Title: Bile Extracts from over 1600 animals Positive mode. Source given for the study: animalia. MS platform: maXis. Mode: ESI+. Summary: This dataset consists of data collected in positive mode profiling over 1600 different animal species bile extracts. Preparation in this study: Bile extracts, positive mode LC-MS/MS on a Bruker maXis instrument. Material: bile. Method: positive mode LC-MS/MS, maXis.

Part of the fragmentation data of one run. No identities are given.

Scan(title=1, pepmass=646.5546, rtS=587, ms2=[(135.0070, 24), (174.9231, 22), (216.9192, 29), (226.9531, 29), (264.2553, 25), (267.1625, 24), (286.2368, 22), (308.2390, 27), (364.2911, 68), (382.3180, 78), (396.2889, 64), (465.9218, 22), (517.4723, 22), (582.4244, 24), (643.5278, 37), (644.5265, 23), (646.5582, 1000)])

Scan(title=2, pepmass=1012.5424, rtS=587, ms2=[(146.9805, 139), (200.9534, 65), (226.9480, 219), (404.9067, 114), (472.9050, 75), (625.5099, 162), (626.5145, 134), (749.4263, 76), (749.5173, 323), (750.4417, 69), (750.5085, 232), (750.5662, 68), (782.5937, 64), (808.5848, 1000), (809.5880, 393), (810.5962, 170), (822.5992, 75), (876.5702, 64)])

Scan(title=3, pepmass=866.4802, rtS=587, ms2=[(146.9833, 268), (158.9667, 108), (226.9526, 200), (352.8916, 60), (362.9206, 71), (542.2518, 246), (543.2495, 101), (595.4754, 69), (603.5627, 77), (737.5070, 96), (796.6115, 62), (797.5983, 87), (798.3778, 152), (798.5030, 1000), (799.4993, 434), (800.4845, 214), (808.5754, 176), (809.5782, 109)])

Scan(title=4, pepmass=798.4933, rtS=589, ms2=[(146.9800, 112), (158.9638, 31), (184.0728, 1000), (185.0765, 54), (226.9578, 33), (542.2490, 221), (543.2517, 79), (613.5151, 66), (737.5033, 63), (798.4935, 348)])

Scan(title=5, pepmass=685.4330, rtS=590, ms2=[(685.4322, 1000)])

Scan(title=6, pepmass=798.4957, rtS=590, ms2=[(146.9814, 138), (184.0724, 1000), (185.0777, 36), (226.9528, 32), (542.2508, 286), (543.2592, 69), (544.2484, 43), (591.5458, 45), (613.5045, 64), (798.4935, 182)])

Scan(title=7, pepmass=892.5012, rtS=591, ms2=[(146.9818, 280), (158.9643, 242), (226.9488, 284), (542.2546, 213), (543.2269, 79), (639.5363, 150), (640.5306, 111), (686.4466, 101), (763.5289, 105), (822.4974, 93), (822.5336, 89), (822.6059, 189), (823.5946, 201), (824.4261, 206), (824.5092, 1000), (825.4140, 98), (825.5163, 591), (826.5192, 152)])

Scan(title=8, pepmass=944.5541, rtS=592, ms2=[(146.9834, 591), (158.9655, 109), (226.9549, 268), (278.1799, 106), (279.1913, 109), (325.1901, 245), (327.2261, 213), (336.9298, 113), (603.5374, 133), (604.5162, 121), (625.5174, 310), (626.5209, 131), (749.5087, 543), (750.5243, 235), (808.5848, 1000), (809.4990, 151), (809.5826, 622), (810.5943, 110)])

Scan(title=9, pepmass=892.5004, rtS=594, ms2=[(146.9826, 191), (226.9517, 316), (542.2648, 288), (543.2612, 73), (617.5485, 70), (639.5238, 147), (640.5305, 167), (763.5276, 155), (764.5249, 70), (808.5928, 106), (822.5970, 309), (823.5963, 188), (824.3491, 75), (824.5127, 1000), (825.5169, 561), (826.5190, 143), (827.5235, 111), (834.6016, 89)])

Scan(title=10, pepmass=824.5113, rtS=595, ms2=[(146.9789, 522), (184.0723, 163), (200.9525, 68), (226.9489, 109), (542.2525, 955), (543.2542, 240), (544.2336, 99), (617.5496, 148), (639.5339, 347), (640.5364, 157), (641.5276, 91), (685.4370, 98), (686.4265, 71), (763.5253, 224), (764.5372, 114), (765.5414, 76), (822.6021, 263), (824.5157, 1000)])

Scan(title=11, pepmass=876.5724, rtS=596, ms2=[(146.9839, 737), (226.9518, 235), (270.9782, 130), (325.2094, 273), (327.2200, 206), (603.5331, 219), (625.4606, 118), (625.5182, 458), (626.5228, 159), (749.5087, 509), (750.4902, 132), (750.5267, 170), (751.5300, 84), (808.4838, 212), (808.5867, 1000), (809.5875, 403), (810.5026, 80), (810.5826, 156)])

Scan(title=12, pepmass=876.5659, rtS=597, ms2=[(146.9802, 823), (200.9478, 93), (216.9175, 98), (226.9528, 266), (325.2122, 157), (327.2264, 140), (603.5250, 118), (604.5384, 97), (625.5111, 510), (626.5318, 153), (749.4113, 75), (749.5030, 530), (750.5250, 188), (808.5781, 1000), (809.5814, 354), (810.5253, 74), (810.5991, 118), (811.5971, 74)])

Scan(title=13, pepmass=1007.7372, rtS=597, ms2=[(226.9494, 167), (325.1949, 52), (362.9303, 67), (498.8987, 46), (625.5264, 53), (749.5007, 51), (798.4978, 45), (799.4850, 38), (800.4828, 37), (806.5599, 42), (808.4835, 54), (808.5827, 149), (809.5733, 70), (824.5051, 46), (1003.6680, 45), (1004.6735, 77), (1005.7062, 38), (1007.7362, 1000)])

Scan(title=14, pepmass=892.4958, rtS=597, ms2=[(123.1155, 64), (146.9812, 295), (226.9500, 152), (542.2471, 456), (543.2568, 123), (617.5497, 81), (639.4888, 104), (639.5244, 150), (640.5421, 108), (763.5291, 204), (764.5404, 99), (822.5356, 121), (822.5903, 310), (823.5898, 144), (824.3663, 139), (824.5095, 1000), (825.5085, 446), (826.5098, 211)])

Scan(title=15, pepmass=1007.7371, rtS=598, ms2=[(146.9862, 85), (158.9655, 61), (200.9506, 38), (226.9530, 188), (271.9800, 34), (327.2155, 39), (566.8716, 36), (749.4206, 38), (749.5000, 124), (782.5711, 34), (799.5023, 58), (801.4795, 35), (808.4716, 51), (808.5912, 174), (809.5801, 56), (824.5010, 43), (1003.6765, 55), (1007.7422, 1000)])

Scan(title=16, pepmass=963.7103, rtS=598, ms2=[(146.9852, 38), (216.9259, 31), (226.9501, 107), (299.1804, 25), (325.2121, 24), (352.8964, 35), (420.8836, 27), (430.9113, 32), (542.2412, 115), (544.2426, 27), (641.5442, 26), (809.5853, 37), (824.5093, 272), (825.4073, 31), (825.5161, 216), (826.3903, 31), (826.5012, 49), (963.7107, 1000)])

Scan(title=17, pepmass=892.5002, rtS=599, ms2=[(146.9812, 348), (158.9738, 63), (226.9517, 178), (430.9053, 73), (542.2520, 308), (617.5526, 59), (639.4782, 100), (639.5318, 218), (763.5070, 87), (763.5357, 100), (822.4792, 87), (822.5988, 272), (823.5323, 85), (823.6193, 151), (824.4980, 1000), (825.3948, 116), (825.5176, 645), (826.5076, 247)])

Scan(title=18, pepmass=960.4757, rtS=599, ms2=[(158.9617, 100), (226.9502, 266), (309.2817, 153), (542.2126, 111), (542.2560, 141), (608.8765, 84), (639.5118, 118), (763.5215, 130), (808.5750, 95), (809.5718, 86), (822.5915, 296), (823.5821, 148), (824.3989, 116), (824.5065, 1000), (824.6097, 82), (825.3817, 82), (825.5106, 296), (826.5173, 169)])

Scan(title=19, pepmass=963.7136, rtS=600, ms2=[(146.9842, 46), (158.9614, 26), (226.9513, 102), (309.2747, 19), (362.9304, 20), (420.8797, 20), (437.2007, 18), (542.1895, 22), (542.2506, 88), (543.2535, 46), (808.5994, 20), (809.5830, 25), (824.5002, 155), (825.4095, 29), (825.5096, 167), (826.5206, 111), (827.5157, 29), (963.7093, 1000)])

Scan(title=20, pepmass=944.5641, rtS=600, ms2=[(146.9823, 776), (226.9509, 320), (325.2153, 140), (327.1768, 88), (540.8771, 84), (603.5321, 163), (625.4173, 100), (625.5177, 594), (626.5273, 209), (749.4617, 216), (749.5154, 415), (750.5192, 157), (751.5204, 146), (808.3964, 127), (808.4522, 109), (808.5770, 1000), (809.5882, 431), (810.5908, 277)])

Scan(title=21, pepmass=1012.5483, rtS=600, ms2=[(146.9841, 310), (226.9504, 313), (294.9354, 110), (327.2190, 157), (406.1851, 129), (625.4907, 160), (625.5358, 170), (749.4928, 393), (750.5178, 131), (808.5817, 1000), (809.5889, 443), (810.5392, 119), (810.5895, 235), (822.5846, 142), (876.5987, 145), (1008.7393, 288), (1009.7008, 131), (1009.7652, 161)])

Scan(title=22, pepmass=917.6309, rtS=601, ms2=[(146.9809, 322), (200.9520, 186), (216.9277, 147), (226.9512, 403), (311.1094, 167), (336.9324, 132), (351.1024, 163), (362.9234, 106), (599.5088, 143), (600.5089, 110), (723.4616, 179), (782.5814, 335), (783.5703, 144), (857.5502, 115), (857.5970, 110), (914.6660, 142), (915.6382, 117), (917.6290, 1000)])

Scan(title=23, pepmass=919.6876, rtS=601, ms2=[(146.9802, 44), (158.9627, 20), (226.9434, 36), (311.1152, 32), (325.1960, 18), (351.1078, 38), (362.9244, 29), (407.1512, 20), (599.4937, 25), (723.5023, 27), (782.5599, 68), (783.4719, 19), (783.5566, 52), (857.6049, 19), (915.6849, 21), (917.5270, 41), (917.6273, 154), (919.6821, 1000)])

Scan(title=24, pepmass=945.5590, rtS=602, ms2=[(146.9810, 521), (200.9536, 143), (226.9509, 290), (325.1968, 79), (327.2262, 115), (603.5236, 186), (604.4614, 92), (625.5148, 699), (626.5246, 229), (749.5137, 459), (750.4792, 106), (750.5262, 170), (808.3448, 82), (808.5847, 1000), (809.5781, 506), (810.6044, 159), (943.5732, 148), (943.7166, 782)])

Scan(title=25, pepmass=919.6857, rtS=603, ms2=[(135.0046, 30), (146.9813, 118), (216.9233, 60), (226.9567, 74), (270.9785, 49), (305.1091, 39), (311.1111, 36), (325.2108, 32), (333.1009, 31), (351.1058, 65), (498.9006, 34), (723.4839, 72), (782.5608, 101), (783.5764, 46), (848.6539, 40), (857.6116, 31), (917.6186, 150), (919.6877, 1000)])

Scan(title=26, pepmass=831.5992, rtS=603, ms2=[(146.9810, 425), (158.9642, 57), (184.0707, 222), (216.9213, 102), (226.9540, 316), (270.9787, 65), (354.8894, 77), (420.8885, 62), (607.3304, 54), (629.5391, 65), (649.5027, 84), (650.5292, 74), (651.5248, 240), (652.5329, 74), (719.4615, 116), (720.4545, 108), (775.5304, 194), (831.5967, 1000)])

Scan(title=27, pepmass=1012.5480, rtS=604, ms2=[(146.9795, 240), (158.9633, 97), (216.9188, 68), (226.9505, 239), (325.2095, 87), (336.9280, 95), (362.9354, 68), (625.5117, 154), (626.5200, 66), (749.5085, 197), (750.5204, 168), (808.4648, 86), (808.5799, 1000), (809.4821, 90), (809.5975, 501), (810.5636, 85), (810.6014, 118), (1008.7492, 112)])

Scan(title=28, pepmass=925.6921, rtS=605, ms2=[(146.9818, 62), (174.9957, 26), (226.9187, 23), (226.9507, 103), (336.9145, 25), (362.9148, 33), (378.9025, 31), (380.1350, 20), (420.8665, 23), (430.9116, 34), (677.5406, 21), (790.5552, 25), (798.4140, 23), (798.5067, 22), (860.5906, 79), (861.6158, 24), (921.6735, 30), (925.6893, 1000)])

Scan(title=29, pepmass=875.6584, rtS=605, ms2=[(146.9818, 344), (158.9644, 55), (164.9905, 51), (200.9524, 57), (226.9483, 96), (325.1730, 37), (603.5362, 160), (604.5404, 79), (625.5073, 271), (626.5179, 88), (749.5068, 308), (750.5169, 149), (808.5740, 608), (809.4861, 78), (809.5807, 305), (810.5273, 39), (810.5890, 141), (875.6622, 1000)])

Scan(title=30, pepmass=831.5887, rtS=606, ms2=[(146.9793, 183), (184.0743, 87), (216.9165, 75), (226.9183, 37), (226.9479, 264), (352.8937, 69), (354.8897, 60), (627.5382, 45), (629.5613, 70), (649.4885, 50), (651.5220, 196), (652.5292, 40), (719.4739, 80), (720.4715, 61), (774.5048, 60), (775.4947, 64), (776.5333, 52), (831.5988, 1000)])
